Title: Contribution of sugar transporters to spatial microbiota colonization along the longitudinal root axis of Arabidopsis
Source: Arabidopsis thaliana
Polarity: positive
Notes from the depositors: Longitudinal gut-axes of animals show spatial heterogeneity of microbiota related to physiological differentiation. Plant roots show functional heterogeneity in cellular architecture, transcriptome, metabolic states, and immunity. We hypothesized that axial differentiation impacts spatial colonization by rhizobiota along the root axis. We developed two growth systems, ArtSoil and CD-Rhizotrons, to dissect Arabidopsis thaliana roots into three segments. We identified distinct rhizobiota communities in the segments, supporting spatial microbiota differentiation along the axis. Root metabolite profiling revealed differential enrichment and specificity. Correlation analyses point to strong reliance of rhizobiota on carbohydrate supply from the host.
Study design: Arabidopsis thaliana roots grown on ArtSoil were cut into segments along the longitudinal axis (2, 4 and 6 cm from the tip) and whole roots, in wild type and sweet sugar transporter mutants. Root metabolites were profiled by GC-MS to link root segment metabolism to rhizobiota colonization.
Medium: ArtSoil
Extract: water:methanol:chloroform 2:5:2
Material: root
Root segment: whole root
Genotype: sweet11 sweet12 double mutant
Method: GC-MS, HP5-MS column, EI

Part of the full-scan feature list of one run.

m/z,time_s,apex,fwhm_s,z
133.0,427,1.3e6,2,1
220.1,427,1.1e6,1,1
235.1,427,1.0e6,1,1
146.1,427,5.6e5,2,-
160.0,427,3.5e5,2,1
86.0,427,3.0e5,2,1
72.1,427,2.6e5,2,-
100.0,427,2.3e5,2,1
131.0,427,2.3e5,2,-
89.0,427,2.3e5,2,1
103.0,427,1.9e5,2,1
205.1,427,1.8e5,2,1
190.1,427,1.7e5,2,1
174.0,427,1.1e5,2,-
117.0,427,8.7e4,2,-
132.0,427,8.0e4,2,-
119.0,427,7.3e4,2,1
163.1,427,7.0e4,2,1
70.0,427,5.3e4,2,-
130.0,427,4.9e4,2,-
115.0,427,4.1e4,2,-
118.0,427,3.1e4,2,-
116.0,427,2.7e4,2,-
175.0,427,2.6e4,2,-
144.0,427,2.4e4,2,-
61.0,427,2.1e4,2,1
71.1,427,1.9e4,2,-
188.0,427,1.7e4,1,-
158.0,427,1.5e4,2,-
176.0,427,1.5e4,2,-
66.0,428,3.4e4,2,-
155.0,429,5.8e4,1,1
355.1,429,2.8e4,2,1
267.0,429,2.3e4,1,1
142.1,430,1.7e4,2,-
71.1,432,1.4e4,1,-
187.1,443,1.7e4,1,1
180.1,448,1.4e4,2,1
281.0,451,2.0e5,2,1
147.1,451,1.7e5,2,1
73.1,451,8.1e4,2,1
369.1,451,7.6e4,1,1
207.0,451,2.2e4,2,1
265.0,451,2.0e4,2,1
241.0,453,9.5e4,1,1
132.1,460,2.9e5,1,1
73.1,460,1.9e5,2,1
89.0,460,3.8e4,2,1
211.0,461,2.1e4,1,1
73.1,475,1.6e5,2,1
184.0,475,1.0e5,1,1
134.0,475,7.5e4,2,1
110.0,475,5.9e4,1,1
228.1,475,2.3e5,1,1
281.0,478,1.1e5,1,1
369.1,478,3.8e4,1,1
144.1,479,7.7e4,1,1
218.1,479,1.8e4,2,1
211.0,486,1.6e4,1,1
281.0,490,1.2e5,1,1
207.0,490,1.5e4,2,1
147.1,490,1.8e5,2,1
369.1,490,3.9e4,1,1
189.1,490,3.9e4,1,1
171.1,490,4.5e4,2,1
73.1,496,7.5e4,2,1
117.1,496,4.1e4,1,1
116.1,496,1.9e4,1,-
131.1,497,4.9e4,1,1
179.0,499,5.5e4,2,1
105.0,499,2.9e4,1,-
135.0,499,2.6e4,2,-
201.1,507,3.5e4,1,1
117.0,507,2.0e4,2,1
131.1,510,2.2e4,2,-
84.1,511,2.2e4,1,1
174.1,514,2.4e5,1,1
73.1,514,6.2e4,2,1
100.1,514,2.7e4,1,1
86.0,514,2.2e4,1,-
218.1,519,3.9e4,1,1
204.1,519,1.6e4,1,-
147.1,519,3.9e5,2,1
205.1,519,1.8e5,2,1
117.0,519,7.0e4,2,1
103.0,519,6.1e4,2,-
299.1,519,8.4e6,2,1
314.1,519,1.9e6,1,1
73.1,519,1.3e6,2,1
283.0,519,5.8e5,1,1
207.0,519,4.7e5,2,1
133.0,519,3.5e5,2,1
193.0,519,3.3e5,2,1
191.0,519,2.7e5,2,1
225.0,519,2.3e5,2,1
211.0,519,2.2e5,2,1
135.0,519,1.2e5,2,1
131.0,519,9.7e4,2,-
189.0,519,7.9e4,2,-
227.0,519,7.2e4,2,1
269.0,519,7.0e4,1,1
151.0,519,7.0e4,2,1
221.1,519,6.4e4,1,1
115.0,519,4.9e4,2,-
119.0,519,4.7e4,2,-
181.0,519,4.4e4,2,1
177.0,519,3.9e4,2,-
179.0,519,3.6e4,2,1
121.0,519,3.3e4,1,1
253.0,519,3.1e4,2,1
267.0,519,3.1e4,2,1
165.0,519,3.1e4,2,1
255.0,519,2.5e4,2,1
105.0,519,2.3e4,2,-
190.0,519,1.9e4,2,-
163.0,519,1.9e4,2,1
132.1,519,1.9e4,2,-
166.9,519,1.6e4,2,1
183.0,527,1.4e4,1,-
112.0,540,1.7e4,1,-
174.1,541,4.2e4,2,1
147.0,542,2.5e5,2,1
73.1,542,6.7e4,2,1
247.1,542,3.4e4,1,-
341.0,546,9.5e4,2,1
73.1,546,5.6e4,2,-
429.1,546,4.9e4,2,1
325.0,546,2.1e4,2,1
431.1,546,1.5e4,2,1
189.0,557,1.6e4,1,1
184.0,560,1.6e4,2,1
245.1,562,2.0e4,1,1
221.1,567,2.2e4,2,-
215.1,570,5.0e4,1,1
73.1,571,5.5e4,2,1
145.1,571,3.7e5,1,1
115.1,571,3.6e5,1,1
97.1,571,3.4e5,1,1
127.1,571,2.0e5,1,-
129.1,571,1.5e5,1,1
69.1,571,1.1e5,2,-
111.1,571,7.8e4,1,1
128.1,571,7.0e4,1,-
109.1,571,6.8e4,1,-
72.1,571,4.7e4,2,-
71.1,571,4.2e4,1,-
83.1,571,3.3e4,1,-
87.1,571,2.8e4,1,1
201.2,571,2.4e4,1,1
114.1,571,2.3e4,1,-
85.1,571,2.2e4,2,-
84.1,571,2.1e4,2,-
110.1,571,1.5e4,2,-
96.1,571,1.4e4,1,-
204.1,576,3.0e5,1,1
218.1,576,1.8e5,1,1
73.1,576,1.1e5,2,1
100.0,576,3.7e4,2,-
188.1,576,3.0e4,1,-
278.1,576,2.1e4,1,1
156.1,579,3.4e4,1,1
141.1,583,1.5e4,1,1
201.1,590,2.5e4,1,1
218.1,594,1.0e5,2,-
219.1,594,9.3e4,2,1
73.1,594,8.7e4,2,1
117.1,594,5.3e4,2,1
291.1,594,4.1e4,2,-
292.1,594,2.4e4,2,-
101.1,594,2.2e4,2,-
128.1,594,1.5e4,2,-
73.1,599,4.6e4,2,-
221.1,600,4.8e4,2,1
281.0,600,1.9e4,2,1
201.1,602,2.8e4,2,1
373.1,612,1.5e4,2,1
160.1,613,2.3e4,2,1
218.1,624,2.7e4,2,1
243.1,628,1.8e4,2,1
155.1,647,5.5e4,2,1
73.1,647,3.4e4,2,-
281.0,654,1.8e5,2,1
327.0,654,6.9e4,2,1
415.1,654,5.8e4,2,1
341.0,654,4.2e4,2,1
503.2,654,4.2e4,2,1
399.0,654,2.4e4,2,1
221.1,654,2.2e4,3,1
417.0,654,1.8e4,2,1
505.2,654,1.5e4,2,1
117.0,655,2.3e4,2,1
147.1,656,3.8e5,2,1
73.1,656,3.5e5,2,1
233.1,656,1.8e5,2,1
245.1,656,9.7e4,2,1
189.1,656,7.3e4,2,-
190.1,656,6.1e4,2,-
133.0,656,5.2e4,2,-
191.1,656,4.8e4,2,1
175.0,656,4.0e4,2,1
